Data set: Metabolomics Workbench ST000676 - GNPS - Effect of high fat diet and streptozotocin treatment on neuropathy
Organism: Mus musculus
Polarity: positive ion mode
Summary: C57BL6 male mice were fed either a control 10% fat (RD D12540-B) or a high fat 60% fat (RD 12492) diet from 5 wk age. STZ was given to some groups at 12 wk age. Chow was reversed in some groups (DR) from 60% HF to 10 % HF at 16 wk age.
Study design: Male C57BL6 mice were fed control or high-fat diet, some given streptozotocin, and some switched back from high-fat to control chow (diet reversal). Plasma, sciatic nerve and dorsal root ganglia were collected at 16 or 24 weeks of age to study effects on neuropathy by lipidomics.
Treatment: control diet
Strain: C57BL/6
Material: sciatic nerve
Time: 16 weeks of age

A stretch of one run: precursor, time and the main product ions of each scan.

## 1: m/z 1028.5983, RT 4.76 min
335.176 ... 12
391.287 ... 24
509.189 ... 37
565.248 ... 75
621.312 ... 1000
638.338 ... 426

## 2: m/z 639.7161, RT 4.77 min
223.051 ... 75
224.055 ... 43
271.205 ... 48
272.209 ... 62
279.114 ... 74
280.118 ... 63
335.177 ... 78
336.181 ... 99
398.063 ... 26
453.122 ... 87
454.126 ... 131
509.185 ... 206
510.188 ... 389
565.248 ... 95
566.251 ... 437
621.312 ... 54
622.313 ... 1000
623.331 ... 33

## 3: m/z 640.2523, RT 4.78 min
223.051 ... 26
224.055 ... 21
271.205 ... 17
272.209 ... 23
279.114 ... 25
280.117 ... 30
335.177 ... 25
336.181 ... 42
337.183 ... 31
454.125 ... 49
455.129 ... 56
509.183 ... 32
510.188 ... 152
511.191 ... 226
566.250 ... 86
567.254 ... 247
622.314 ... 120
623.315 ... 1000

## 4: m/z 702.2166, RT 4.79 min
207.031 ... 19
223.063 ... 89
266.999 ... 72
281.051 ... 114
297.083 ... 87
315.092 ... 20
341.018 ... 185
355.070 ... 385
371.102 ... 412
429.088 ... 322
445.118 ... 331
503.107 ... 23
519.137 ... 33
643.294 ... 199
644.296 ... 466
667.175 ... 110
685.178 ... 23
702.212 ... 1000

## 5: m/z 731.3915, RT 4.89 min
111.092 ... 395
184.073 ... 22
731.398 ... 1000

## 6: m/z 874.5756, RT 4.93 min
59.063 ... 14
184.072 ... 13
575.500 ... 24
575.528 ... 9
577.523 ... 16
597.485 ... 8
601.514 ... 18
603.525 ... 8
687.476 ... 7
689.645 ... 599
857.553 ... 7
857.730 ... 17
874.578 ... 1000

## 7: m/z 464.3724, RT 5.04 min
74.098 ... 1000
88.112 ... 85
111.092 ... 26
149.024 ... 68
165.097 ... 32
205.085 ... 53
275.171 ... 21
310.322 ... 88
419.325 ... 353
419.355 ... 102
423.323 ... 177
423.377 ... 849
441.389 ... 209
447.115 ... 26

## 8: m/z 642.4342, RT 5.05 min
105.071 ... 128
129.055 ... 30
187.110 ... 12
385.301 ... 51
505.352 ... 186
607.500 ... 21
625.302 ... 44
625.324 ... 131
625.399 ... 837
625.428 ... 1000
625.464 ... 207
642.431 ... 801

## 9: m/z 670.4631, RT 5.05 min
105.071 ... 9
119.086 ... 171
129.057 ... 14
135.081 ... 21
239.235 ... 130
281.135 ... 10
367.295 ... 26
385.301 ... 329
397.262 ... 24
501.354 ... 203
519.370 ... 449
523.461 ... 14
625.413 ... 53
653.448 ... 730
653.495 ... 90
653.522 ... 23
670.469 ... 1000

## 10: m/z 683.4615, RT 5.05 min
59.063 ... 58
494.398 ... 22
511.198 ... 15
566.262 ... 31
622.327 ... 32
623.285 ... 85
623.312 ... 70
623.334 ... 136
683.463 ... 1000

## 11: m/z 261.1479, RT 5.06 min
98.974 ... 1000
99.976 ... 518
140.000 ... 443
141.010 ... 65
141.037 ... 130
159.028 ... 138
159.038 ... 138
159.999 ... 621
201.062 ... 232
201.073 ... 232

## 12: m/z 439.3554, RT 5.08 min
59.061 ... 1000
88.111 ... 881
398.300 ... 211

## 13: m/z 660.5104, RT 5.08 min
86.094 ... 17
124.997 ... 21
184.072 ... 928
270.310 ... 53
519.435 ... 28
519.455 ... 42
660.511 ... 1000

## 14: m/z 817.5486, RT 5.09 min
163.111 ... 47
179.105 ... 15
219.172 ... 129
364.196 ... 36
470.232 ... 75
526.291 ... 59
564.330 ... 12
576.263 ... 105
576.303 ... 14
582.338 ... 12
582.367 ... 12
632.334 ... 229
688.394 ... 508
744.455 ... 180
744.511 ... 11
800.529 ... 82
800.575 ... 11
817.546 ... 1000

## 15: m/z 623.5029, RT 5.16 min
119.085 ... 30
120.089 ... 9
336.259 ... 6
381.060 ... 7
471.354 ... 10
472.346 ... 6
486.336 ... 8
494.191 ... 18
511.194 ... 12
550.255 ... 13
566.254 ... 6
567.259 ... 17
606.318 ... 77
606.424 ... 166
623.498 ... 1000

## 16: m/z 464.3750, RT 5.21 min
74.097 ... 431
149.031 ... 17
171.134 ... 24
275.164 ... 8
419.325 ... 28
419.352 ... 37
464.378 ... 1000

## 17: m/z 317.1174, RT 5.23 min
59.063 ... 21
88.110 ... 21
254.227 ... 35
256.967 ... 172
257.251 ... 26
282.135 ... 28
317.115 ... 1000

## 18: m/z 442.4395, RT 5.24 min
59.062 ... 501
88.113 ... 162
102.128 ... 78
123.119 ... 51
133.094 ... 32
149.014 ... 34
163.128 ... 24
197.153 ... 13
327.293 ... 95
371.359 ... 18
379.395 ... 18
384.316 ... 333
407.419 ... 56
425.303 ... 19
425.348 ... 38
425.383 ... 159
425.410 ... 19
442.435 ... 1000

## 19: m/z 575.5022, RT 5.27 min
59.065 ... 6
109.102 ... 8
149.022 ... 119
150.027 ... 64
205.087 ... 125
206.084 ... 70
279.160 ... 213
280.158 ... 120
280.173 ... 50
575.503 ... 1000

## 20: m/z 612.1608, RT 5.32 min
207.033 ... 239
223.064 ... 300
267.000 ... 36
281.052 ... 909
297.086 ... 495
299.068 ... 108
355.071 ... 869
356.084 ... 125
357.067 ... 42
371.110 ... 64
373.082 ... 100
595.117 ... 90
595.148 ... 36
595.321 ... 54
595.356 ... 18
612.167 ... 1000

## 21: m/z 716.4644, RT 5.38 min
162.954 ... 15
184.071 ... 9
497.375 ... 7
573.487 ... 135
601.511 ... 15
631.445 ... 10
657.391 ... 111
657.435 ... 6
699.494 ... 17
716.461 ... 1000

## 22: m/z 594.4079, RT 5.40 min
119.085 ... 212
133.065 ... 259
177.092 ... 431
249.228 ... 103
291.224 ... 167
291.240 ... 223
309.239 ... 230
425.306 ... 135
427.327 ... 496
441.308 ... 137
443.308 ... 1000
443.327 ... 636
457.273 ... 186
476.237 ... 143
487.064 ... 192
577.370 ... 853
577.401 ... 314
594.403 ... 930

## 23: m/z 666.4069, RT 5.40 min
184.071 ... 11
239.086 ... 12
311.105 ... 12
337.192 ... 14
453.120 ... 13
509.172 ... 11
565.238 ... 18
590.440 ... 28
608.469 ... 301
621.282 ... 31
621.346 ... 1000
649.345 ... 38

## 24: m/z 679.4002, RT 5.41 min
59.062 ... 80
184.073 ... 1000
185.076 ... 185
621.350 ... 66
679.391 ... 678

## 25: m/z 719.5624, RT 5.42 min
184.073 ... 148
282.279 ... 44
283.279 ... 27
301.141 ... 16
308.293 ... 22
309.298 ... 21
340.297 ... 6
441.294 ... 18
604.539 ... 71
660.377 ... 26
660.410 ... 8
701.519 ... 10
701.557 ... 14
702.526 ... 19
717.299 ... 6
719.567 ... 1000

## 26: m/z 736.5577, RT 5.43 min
184.074 ... 150
282.274 ... 14
283.286 ... 20
309.242 ... 11
595.475 ... 177
678.508 ... 1000
719.540 ... 29

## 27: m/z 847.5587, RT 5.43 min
163.111 ... 24
219.173 ... 74
528.247 ... 29
552.350 ... 144
574.265 ... 33
606.283 ... 39
630.334 ... 23
661.626 ... 36
662.613 ... 145
662.646 ... 39
718.400 ... 56
760.574 ... 22
770.504 ... 218
774.469 ... 45
789.626 ... 73
830.533 ... 200
830.569 ... 30
847.558 ... 1000

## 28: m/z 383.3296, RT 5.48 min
71.090 ... 9
81.069 ... 19
83.091 ... 9
95.089 ... 11
135.124 ... 8
142.073 ... 7
157.101 ... 8
161.093 ... 14
163.108 ... 12
163.145 ... 11
171.116 ... 7
175.120 ... 13
247.244 ... 27
301.142 ... 383
365.337 ... 17
366.193 ... 10
366.372 ... 103
383.331 ... 1000

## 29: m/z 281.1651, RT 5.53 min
57.074 ... 11
93.034 ... 15
121.027 ... 35
122.032 ... 39
123.035 ... 41
149.023 ... 578
150.026 ... 749
151.027 ... 1000
205.086 ... 52
206.088 ... 87
207.090 ... 215
281.165 ... 314

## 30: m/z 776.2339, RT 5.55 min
223.063 ... 40
266.995 ... 39
281.050 ... 63
297.086 ... 16
341.018 ... 79
355.068 ... 207
371.101 ... 276
389.110 ... 20
415.036 ... 37
429.091 ... 100
445.120 ... 122
503.108 ... 95
590.522 ... 23
591.519 ... 20
717.451 ... 38
741.175 ... 31
741.194 ... 98
776.239 ... 1000

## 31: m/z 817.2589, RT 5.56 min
59.061 ... 60
179.104 ... 22
184.073 ... 40
219.172 ... 25
470.225 ... 44
636.595 ... 38
636.606 ... 17
688.379 ... 66
758.420 ... 46
800.514 ... 138
806.457 ... 19
806.542 ... 19
817.258 ... 1000

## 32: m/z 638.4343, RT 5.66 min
88.113 ... 136
223.051 ... 17
271.204 ... 18
279.117 ... 24
335.183 ... 33
353.186 ... 17
354.188 ... 17
432.179 ... 22
453.126 ... 64
509.186 ... 212
565.252 ... 156
621.308 ... 1000
638.431 ... 879

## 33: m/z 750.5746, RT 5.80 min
184.072 ... 432
185.084 ... 41
313.276 ... 26
314.269 ... 19
553.506 ... 110
565.531 ... 19
567.432 ... 22
577.510 ... 86
578.520 ... 586
609.458 ... 64
609.514 ... 39
691.491 ... 18
692.524 ... 1000

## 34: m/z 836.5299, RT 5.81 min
341.304 ... 14
385.274 ... 11
651.536 ... 1000
695.505 ... 139

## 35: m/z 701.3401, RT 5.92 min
184.072 ... 1000
575.502 ... 338
684.474 ... 123

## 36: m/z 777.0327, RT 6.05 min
184.072 ... 141
339.290 ... 15
352.287 ... 14
577.516 ... 22
591.535 ... 1000
592.539 ... 343
627.539 ... 89
635.506 ... 25
636.501 ... 18
703.580 ... 12
763.459 ... 31
777.028 ... 316

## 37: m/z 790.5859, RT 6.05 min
184.072 ... 16
340.291 ... 10
353.287 ... 10
369.352 ... 57
404.388 ... 23
603.536 ... 216
604.539 ... 305
605.541 ... 1000
649.514 ... 45

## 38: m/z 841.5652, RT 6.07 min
184.073 ... 118
472.176 ... 226
559.211 ... 66
603.530 ... 45
628.532 ... 25
653.538 ... 18
654.557 ... 347
655.561 ... 263
656.562 ... 1000
658.555 ... 16
700.523 ... 71
749.530 ... 20
754.434 ... 418
781.453 ... 23
781.479 ... 18
782.566 ... 42
782.593 ... 25
783.577 ... 712

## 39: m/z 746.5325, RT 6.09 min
184.072 ... 38
185.077 ... 11
310.272 ... 41
311.258 ... 10
339.288 ... 269
361.276 ... 12
362.244 ... 62
385.273 ... 134
386.242 ... 8
408.251 ... 17
506.287 ... 9
508.283 ... 11
549.478 ... 6
561.524 ... 21
605.490 ... 50
687.425 ... 31
728.528 ... 18
746.526 ... 1000

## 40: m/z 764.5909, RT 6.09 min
184.073 ... 151
337.274 ... 60
579.527 ... 23
623.503 ... 631
706.539 ... 1000

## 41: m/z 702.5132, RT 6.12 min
184.072 ... 62
264.270 ... 118
265.272 ... 126
266.275 ... 97
419.257 ... 25
504.502 ... 70
520.516 ... 37
521.489 ... 26
521.515 ... 118
522.515 ... 260
540.520 ... 49
561.488 ... 746
682.570 ... 34
683.566 ... 26
684.568 ... 1000
684.644 ... 32
685.468 ... 41
685.490 ... 94

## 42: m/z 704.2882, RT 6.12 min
124.999 ... 29
184.073 ... 1000
185.077 ... 118
282.290 ... 17
686.573 ... 18

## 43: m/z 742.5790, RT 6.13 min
184.074 ... 15
250.253 ... 19
262.251 ... 147
264.271 ... 12
280.264 ... 20
300.292 ... 20
532.508 ... 48
544.509 ... 270
546.533 ... 27
562.523 ... 335
580.524 ... 37
599.502 ... 34
600.511 ... 61
601.509 ... 407
627.536 ... 24
706.547 ... 12
722.287 ... 12
724.575 ... 1000

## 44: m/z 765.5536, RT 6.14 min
184.073 ... 126
185.075 ... 23
623.497 ... 15
624.505 ... 345
706.534 ... 118
707.542 ... 1000
765.560 ... 697

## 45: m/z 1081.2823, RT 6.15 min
545.480 ... 16
669.424 ... 15
669.463 ... 66
725.571 ... 28
727.570 ... 44
728.522 ... 1000
729.527 ... 28
732.555 ... 38
1077.897 ... 46
1081.277 ... 703

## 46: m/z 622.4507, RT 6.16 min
119.086 ... 56
177.090 ... 132
277.254 ... 62
319.263 ... 44
321.281 ... 45
337.272 ... 95
407.338 ... 26
411.340 ... 37
425.339 ... 55
453.334 ... 47
455.351 ... 35
469.333 ... 35
471.345 ... 308
510.185 ... 62
566.252 ... 66
605.415 ... 215
605.445 ... 82
622.448 ... 1000

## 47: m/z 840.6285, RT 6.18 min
184.072 ... 93
313.275 ... 40
563.541 ... 70
581.548 ... 65
653.546 ... 40
654.552 ... 53
655.562 ... 785
699.529 ... 93
760.630 ... 83
782.568 ... 1000

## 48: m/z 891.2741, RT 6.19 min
59.063 ... 44
184.073 ... 26
613.555 ... 550
614.560 ... 901
704.314 ... 20
705.577 ... 365
706.587 ... 1000
754.542 ... 18
806.548 ... 38
808.579 ... 24
832.571 ... 49
832.606 ... 31
833.574 ... 66
833.605 ... 65
873.580 ... 73
873.612 ... 44
874.587 ... 566
891.278 ... 941

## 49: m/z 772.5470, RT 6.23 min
184.074 ... 8
265.251 ... 7
290.285 ... 6
336.290 ... 53
339.290 ... 345
385.275 ... 174
388.261 ... 91
419.253 ... 6
434.269 ... 27
506.289 ... 16
508.287 ... 15
587.543 ... 36
629.538 ... 10
631.510 ... 58
754.529 ... 19
770.080 ... 7
772.541 ... 1000

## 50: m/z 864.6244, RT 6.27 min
184.073 ... 85
679.566 ... 256
723.539 ... 10
806.571 ... 1000

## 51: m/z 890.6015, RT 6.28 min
184.074 ... 26
264.267 ... 21
612.594 ... 21
613.556 ... 77
629.589 ... 16
630.558 ... 54
630.615 ... 33
705.580 ... 862
790.663 ... 94
791.657 ... 24
792.666 ... 285
807.567 ... 24
808.666 ... 26
810.682 ... 58
830.514 ... 16
832.591 ... 291
873.579 ... 28
890.593 ... 1000

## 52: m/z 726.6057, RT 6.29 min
250.254 ... 18
262.253 ... 260
264.269 ... 42
280.264 ... 27
516.514 ... 21
528.514 ... 133
530.530 ... 24
546.525 ... 436
564.535 ... 71
708.578 ... 1000

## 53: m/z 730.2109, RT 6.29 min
124.999 ... 29
184.073 ... 1000
185.074 ... 50
263.257 ... 13
308.295 ... 59
310.309 ... 55
532.497 ... 14
547.522 ... 14
549.524 ... 18
550.494 ... 19
550.522 ... 32
588.518 ... 32
589.498 ... 34
709.589 ... 13
711.575 ... 70
712.572 ... 175

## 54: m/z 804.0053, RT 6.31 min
184.074 ... 1000
604.534 ... 221
605.583 ... 144
618.553 ... 524
618.586 ... 123
621.484 ... 399
621.509 ... 82
623.607 ... 112
641.623 ... 125
716.565 ... 72
745.456 ... 78
745.480 ... 406
758.565 ... 149
782.560 ... 172
783.575 ... 95
784.608 ... 118
786.548 ... 126
801.979 ... 128

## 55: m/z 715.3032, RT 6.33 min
184.076 ... 228
287.241 ... 61
574.488 ... 705
574.514 ... 72
575.508 ... 475
600.506 ... 1000

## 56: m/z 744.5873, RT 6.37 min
184.073 ... 151
264.270 ... 31
282.283 ... 26
313.269 ... 32
546.519 ... 33
564.536 ... 539
575.474 ... 19
575.516 ... 25
582.541 ... 1000
601.510 ... 39
602.524 ... 18
603.533 ... 288
605.557 ... 13
629.557 ... 22
709.590 ... 17
726.589 ... 44
727.524 ... 22
727.600 ... 22

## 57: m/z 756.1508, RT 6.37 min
146.977 ... 37
184.072 ... 1000
696.438 ... 40
737.620 ... 165

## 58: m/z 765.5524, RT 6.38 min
579.539 ... 12
580.535 ... 75
623.504 ... 102
624.509 ... 1000

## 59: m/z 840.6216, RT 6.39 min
184.073 ... 47
389.305 ... 14
402.303 ... 10
655.567 ... 1000
699.536 ... 751
782.572 ... 521

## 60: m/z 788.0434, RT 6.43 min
184.073 ... 98
185.079 ... 13
603.534 ... 1000
782.562 ... 21

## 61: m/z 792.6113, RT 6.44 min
184.073 ... 10
605.551 ... 181
606.555 ... 260
607.557 ... 1000
649.520 ... 14
650.523 ... 30
651.526 ... 182

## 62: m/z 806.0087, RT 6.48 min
184.074 ... 1000
605.546 ... 80
606.557 ... 502
607.558 ... 67
622.483 ... 46
623.507 ... 63
718.529 ... 24
741.492 ... 24
746.474 ... 27
746.501 ... 27
746.571 ... 34
747.488 ... 27
747.573 ... 223
780.526 ... 27
781.543 ... 22
781.566 ... 23
784.559 ... 22
804.014 ... 24

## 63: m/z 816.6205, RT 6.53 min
184.073 ... 58
631.567 ... 1000
675.536 ... 301
758.572 ... 434

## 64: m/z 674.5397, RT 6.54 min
211.205 ... 20
229.216 ... 24
285.242 ... 1000
292.302 ... 36
305.284 ... 24
311.259 ... 221
313.273 ... 13
364.262 ... 107
390.277 ... 634
408.253 ... 64
434.269 ... 13
464.317 ... 21
499.436 ... 13
533.492 ... 380
656.500 ... 55

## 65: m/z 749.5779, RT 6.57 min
184.072 ... 268
185.077 ... 95
186.077 ... 67
266.284 ... 31
279.269 ... 35
364.260 ... 483
365.264 ... 332
385.274 ... 779
386.277 ... 1000
508.284 ... 47
509.286 ... 75
551.499 ... 28
552.497 ... 48
607.507 ... 41
608.511 ... 469
731.519 ... 74

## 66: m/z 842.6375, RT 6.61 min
184.073 ... 95
656.566 ... 16
657.581 ... 514
701.556 ... 24
784.584 ... 1000

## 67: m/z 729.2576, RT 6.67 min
184.073 ... 39
252.263 ... 49
264.268 ... 447
265.272 ... 142
266.283 ... 26
282.281 ... 87
530.535 ... 119
531.527 ... 124
533.530 ... 22
548.544 ... 479
549.546 ... 522
566.551 ... 261
567.541 ... 21
567.562 ... 103
588.548 ... 29
710.589 ... 693
711.596 ... 1000
727.273 ... 26

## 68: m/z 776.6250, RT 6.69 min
184.073 ... 114
339.289 ... 112
340.294 ... 115
341.296 ... 58
385.273 ... 544
386.277 ... 1000
387.280 ... 691
390.277 ... 331
391.279 ... 486
392.281 ... 275
509.285 ... 69
510.289 ... 64
591.534 ... 161
633.522 ... 45
634.525 ... 85
635.530 ... 652
718.573 ... 615
758.540 ... 82

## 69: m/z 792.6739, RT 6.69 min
184.073 ... 486
264.268 ... 49
605.545 ... 73
606.551 ... 87
607.556 ... 429
612.607 ... 30
630.621 ... 13
651.533 ... 184
734.569 ... 1000
790.060 ... 22
792.685 ... 69

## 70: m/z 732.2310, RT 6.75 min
124.998 ... 22
184.073 ... 1000
185.074 ... 57
550.528 ... 11
589.519 ... 19
590.521 ... 34
591.520 ... 20
591.544 ... 18
713.577 ... 12
713.607 ... 27
730.258 ... 10

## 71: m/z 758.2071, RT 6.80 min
125.001 ... 22
184.072 ... 1000
185.074 ... 45
733.618 ... 36
739.617 ... 15
740.610 ... 27

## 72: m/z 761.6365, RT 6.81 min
86.097 ... 42
124.999 ... 94
184.072 ... 1000
184.856 ... 42
184.961 ... 65
185.075 ... 386
496.339 ... 38
497.342 ... 49
505.347 ... 23
578.523 ... 31
759.163 ... 202

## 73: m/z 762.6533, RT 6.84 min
86.097 ... 23
124.999 ... 58
184.073 ... 1000
185.076 ... 564
186.077 ... 304
497.342 ... 22
498.347 ... 20
760.160 ... 129

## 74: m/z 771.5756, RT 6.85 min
184.072 ... 444
185.076 ... 32
262.253 ... 61
263.257 ... 55
561.547 ... 33
572.536 ... 40
573.543 ... 212
577.525 ... 31
590.550 ... 61
591.553 ... 269
599.505 ... 83
628.536 ... 59
629.541 ... 63
630.546 ... 266
723.493 ... 125
753.603 ... 906
760.581 ... 1000
761.591 ... 80
